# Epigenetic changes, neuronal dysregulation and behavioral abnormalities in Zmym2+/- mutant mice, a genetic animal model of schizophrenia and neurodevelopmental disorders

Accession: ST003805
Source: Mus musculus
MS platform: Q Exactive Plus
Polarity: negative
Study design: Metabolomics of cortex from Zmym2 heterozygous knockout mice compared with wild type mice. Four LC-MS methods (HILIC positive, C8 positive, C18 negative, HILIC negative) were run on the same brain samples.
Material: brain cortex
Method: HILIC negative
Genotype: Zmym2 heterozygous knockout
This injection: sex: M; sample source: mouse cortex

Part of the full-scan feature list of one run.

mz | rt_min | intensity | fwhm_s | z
124.999 | 4.67 | 1.0e6 | 4 | -
73.030 | 4.67 | 3.3e5 | 3 | -
200.990 | 4.67 | 2.2e5 | 9 | -
181.010 | 4.67 | 1.5e5 | 14 | -
524.300 | 4.67 | 2.8e5 | 5 | 1
263.013 | 4.67 | 1.3e5 | 10 | -
254.961 | 4.68 | 2.7e5 | 27 | -
95.997 | 4.68 | 1.5e5 | 11 | -
136.937 | 4.68 | 1.5e5 | 5 | -
97.988 | 4.69 | 4.3e5 | 3 | -
122.976 | 4.69 | 2.7e5 | 9 | -
276.943 | 4.69 | 1.7e5 | 14 | -
129.019 | 4.70 | 6.1e5 | 4 | -
142.999 | 4.71 | 1.1e6 | 3 | -
76.970 | 4.71 | 9.0e5 | 2 | -
568.270 | 4.71 | 8.6e5 | 5 | 1
73.030 | 4.71 | 3.5e5 | 2 | -
590.251 | 4.71 | 1.5e5 | 5 | -
333.060 | 4.71 | 7.4e5 | 6 | 1
124.999 | 4.71 | 1.0e6 | 2 | -
522.284 | 4.71 | 1.4e5 | 4 | -
108.020 | 4.73 | 9.3e5 | 6 | -
123.992 | 4.73 | 8.8e5 | 3 | -
129.019 | 4.73 | 5.1e5 | 2 | -
75.009 | 4.73 | 1.7e5 | 2 | -
127.004 | 4.73 | 1.6e5 | 4 | -
175.017 | 4.73 | 3.4e5 | 4 | -
90.986 | 4.74 | 1.3e5 | 21 | -
97.988 | 4.74 | 3.9e5 | 3 | -
88.012 | 4.74 | 1.3e5 | 6 | -
112.988 | 4.74 | 3.4e5 | 9 | -
111.009 | 4.74 | 2.2e5 | 7 | -
71.014 | 4.75 | 1.3e6 | 8 | -
142.999 | 4.75 | 1.2e6 | 2 | -
124.999 | 4.75 | 9.4e5 | 6 | -
129.019 | 4.75 | 5.7e5 | 3 | -
127.004 | 4.75 | 2.5e5 | 5 | -
260.003 | 4.75 | 1.7e5 | 9 | -
85.030 | 4.75 | 3.8e5 | 9 | -
75.009 | 4.75 | 1.8e5 | 2 | -
73.030 | 4.76 | 4.0e5 | 2 | -
174.800 | 4.76 | 3.0e5 | 8 | -
175.248 | 4.76 | 2.3e5 | 8 | -
234.992 | 4.76 | 1.6e5 | 6 | -
72.993 | 4.77 | 1.3e5 | 8 | -
123.992 | 4.77 | 8.8e5 | 2 | -
113.025 | 4.77 | 4.0e5 | 9 | -
174.017 | 4.77 | 3.0e5 | 11 | -
71.014 | 4.78 | 1.3e6 | 1 | -
177.029 | 4.78 | 6.6e5 | 8 | 1
101.024 | 4.78 | 4.3e5 | 3 | -
83.014 | 4.78 | 2.7e5 | 11 | -
361.014 | 4.78 | 1.8e5 | 7 | -
108.996 | 4.78 | 2.9e5 | 18 | 1
323.016 | 4.78 | 1.6e5 | 6 | -
76.970 | 4.79 | 1.0e6 | 2 | -
94.981 | 4.79 | 8.4e5 | 4 | -
117.008 | 4.79 | 1.8e5 | 7 | -
71.014 | 4.79 | 1.1e6 | 3 | -
152.023 | 4.79 | 8.3e5 | 13 | -
101.024 | 4.79 | 4.0e5 | 4 | -
73.030 | 4.79 | 3.6e5 | 3 | -
241.012 | 4.80 | 1.6e6 | 5 | 1
123.992 | 4.80 | 8.4e5 | 2 | -
130.087 | 4.80 | 2.7e5 | 13 | -
75.009 | 4.81 | 1.7e5 | 7 | -
325.042 | 4.82 | 1.9e5 | 6 | -
108.020 | 4.82 | 1.4e6 | 6 | -
76.970 | 4.84 | 9.6e5 | 4 | -
108.020 | 4.85 | 1.4e6 | 3 | -
94.981 | 4.85 | 7.5e5 | 3 | -
122.976 | 4.85 | 2.6e5 | 2 | -
151.035 | 4.85 | 1.5e5 | 8 | -
124.999 | 4.85 | 8.5e5 | 2 | -
123.992 | 4.85 | 7.7e5 | 2 | -
236.004 | 4.85 | 3.9e5 | 9 | 1
124.988 | 4.86 | 1.7e5 | 2 | -
246.982 | 4.86 | 2.9e5 | 29 | -
328.985 | 4.87 | 2.5e5 | 14 | 1
410.988 | 4.87 | 1.9e5 | 9 | -
101.024 | 4.87 | 4.0e5 | 3 | -
129.019 | 4.87 | 3.7e5 | 2 | -
122.976 | 4.88 | 3.0e5 | 3 | -
89.024 | 4.88 | 1.6e6 | 2 | -
76.970 | 4.88 | 1.1e6 | 3 | -
124.988 | 4.88 | 2.7e5 | 2 | -
71.014 | 4.89 | 6.9e5 | 2 | -
124.999 | 4.89 | 6.8e5 | 2 | -
129.020 | 4.89 | 4.4e5 | 1 | -
89.024 | 4.90 | 1.6e6 | 8 | -
112.052 | 4.90 | 6.6e5 | 30 | -
130.087 | 4.90 | 2.4e5 | 4 | -
75.009 | 4.90 | 1.7e5 | 7 | -
99.009 | 4.91 | 1.1e6 | 3 | -
76.970 | 4.91 | 8.6e5 | 2 | -
129.020 | 4.91 | 5.3e5 | 1 | -
124.007 | 4.91 | 1.4e5 | 7 | -
123.992 | 4.92 | 5.9e5 | 2 | -
128.035 | 4.92 | 1.7e5 | 2 | -
124.988 | 4.92 | 4.4e5 | 3 | -
97.988 | 4.92 | 2.7e5 | 3 | -
73.030 | 4.92 | 2.7e5 | 4 | -
146.966 | 4.93 | 7.2e5 | 9 | -
101.024 | 4.93 | 3.8e5 | 3 | -
283.069 | 4.93 | 1.7e5 | 5 | 1
175.014 | 4.93 | 1.4e5 | 8 | -
130.087 | 4.93 | 2.1e5 | 2 | -
146.046 | 4.94 | 1.1e6 | 1 | -
123.992 | 4.94 | 5.6e5 | 1 | -
97.988 | 4.94 | 2.5e5 | 2 | -
231.135 | 4.94 | 1.7e5 | 5 | 1
129.020 | 4.94 | 6.4e5 | 2 | -
102.056 | 4.95 | 7.8e5 | 2 | -
257.987 | 4.95 | 8.3e5 | 7 | 1
124.988 | 4.95 | 5.1e5 | 3 | -
154.999 | 4.95 | 4.4e5 | 10 | 1
99.009 | 4.95 | 1.5e6 | 6 | -
76.970 | 4.95 | 8.8e5 | 1 | -
128.035 | 4.95 | 8.6e5 | 1 | -
123.992 | 4.95 | 5.7e5 | 2 | -
101.024 | 4.95 | 3.8e5 | 2 | -
132.030 | 4.96 | 2.8e5 | 1 | -
135.030 | 4.97 | 6.8e5 | 7 | -
88.040 | 4.98 | 4.9e5 | 2 | -
76.970 | 4.99 | 1.1e6 | 5 | -
101.024 | 4.99 | 3.8e5 | 2 | -
129.039 | 4.99 | 2.9e5 | 1 | -
97.988 | 4.99 | 2.4e5 | 7 | -
332.035 | 5.00 | 1.5e5 | 5 | -
250.031 | 5.01 | 8.2e5 | 6 | -
73.030 | 5.01 | 2.4e5 | 2 | -
124.988 | 5.02 | 3.5e5 | 4 | 1
231.024 | 5.02 | 7.9e5 | 3 | -
133.034 | 5.02 | 4.8e5 | 1 | -
94.981 | 5.03 | 8.6e5 | 14 | -
114.020 | 5.03 | 7.7e5 | 2 | -
101.024 | 5.04 | 6.0e5 | 3 | -
191.020 | 5.04 | 2.9e5 | 39 | -
550.062 | 5.04 | 2.5e5 | 6 | -
129.032 | 5.04 | 1.3e5 | 2 | -
123.992 | 5.04 | 5.8e5 | 6 | -
528.080 | 5.05 | 2.8e5 | 6 | -
75.009 | 5.05 | 1.5e5 | 6 | -
114.020 | 5.05 | 1.6e6 | 1 | -
359.046 | 5.05 | 1.4e6 | 6 | 1
128.039 | 5.05 | 2.1e5 | 2 | -
705.085 | 5.05 | 1.9e5 | 2 | -
130.087 | 5.06 | 2.7e5 | 16 | -
228.049 | 5.06 | 2.0e5 | 8 | -
167.021 | 5.07 | 1.3e6 | 4 | -
128.040 | 5.07 | 2.8e5 | 4 | -
129.020 | 5.07 | 9.9e5 | 6 | -
147.043 | 5.07 | 8.0e5 | 5 | -
85.030 | 5.07 | 5.6e5 | 7 | -
132.036 | 5.07 | 5.3e5 | 2 | -
132.025 | 5.07 | 4.6e5 | 2 | -
132.035 | 5.07 | 4.3e5 | 2 | -
536.047 | 5.08 | 2.5e5 | 7 | -
148.050 | 5.08 | 1.4e6 | 6 | 1
100.040 | 5.08 | 4.9e5 | 6 | -
244.014 | 5.08 | 2.2e5 | 7 | -
331.047 | 5.08 | 1.6e5 | 4 | -
73.117 | 5.08 | 1.3e5 | 3 | -
130.040 | 5.09 | 4.0e5 | 5 | -
514.065 | 5.09 | 3.9e5 | 6 | -
169.031 | 5.09 | 4.9e5 | 7 | -
84.046 | 5.09 | 1.9e5 | 5 | -
146.038 | 5.10 | 4.4e5 | 6 | -
338.067 | 5.10 | 2.2e5 | 6 | -
74.025 | 5.10 | 1.7e5 | 4 | -
145.932 | 5.10 | 1.7e5 | 5 | -
97.988 | 5.11 | 2.7e5 | 7 | -
146.065 | 5.11 | 1.9e5 | 4 | -
70.030 | 5.11 | 1.6e5 | 5 | -
123.992 | 5.11 | 5.8e5 | 3 | -
94.981 | 5.11 | 5.7e5 | 2 | -
133.027 | 5.11 | 4.9e5 | 6 | -
324.051 | 5.11 | 1.7e5 | 3 | -
146.027 | 5.11 | 1.5e5 | 6 | -
146.041 | 5.12 | 9.4e5 | 2 | -
122.976 | 5.12 | 3.8e5 | 17 | -
72.009 | 5.12 | 3.7e5 | 4 | -
73.118 | 5.12 | 1.4e5 | 4 | -
345.030 | 5.12 | 8.9e5 | 8 | 1
89.038 | 5.12 | 2.3e5 | 4 | -
522.031 | 5.12 | 2.3e5 | 6 | -
323.048 | 5.13 | 1.3e6 | 6 | -
500.049 | 5.13 | 2.6e5 | 5 | -
180.982 | 5.13 | 1.3e5 | 7 | -
73.030 | 5.14 | 2.9e5 | 9 | -
132.041 | 5.14 | 1.3e5 | 2 | -
89.024 | 5.15 | 1.6e6 | 9 | -
309.032 | 5.15 | 7.6e5 | 4 | -
486.034 | 5.15 | 2.1e5 | 3 | -
76.970 | 5.15 | 8.7e5 | 2 | -
94.981 | 5.15 | 6.9e5 | 2 | -
123.992 | 5.15 | 5.0e5 | 2 | -
132.039 | 5.15 | 2.0e5 | 2 | -
71.014 | 5.16 | 1.6e6 | 1 | -
331.014 | 5.16 | 7.5e5 | 4 | -
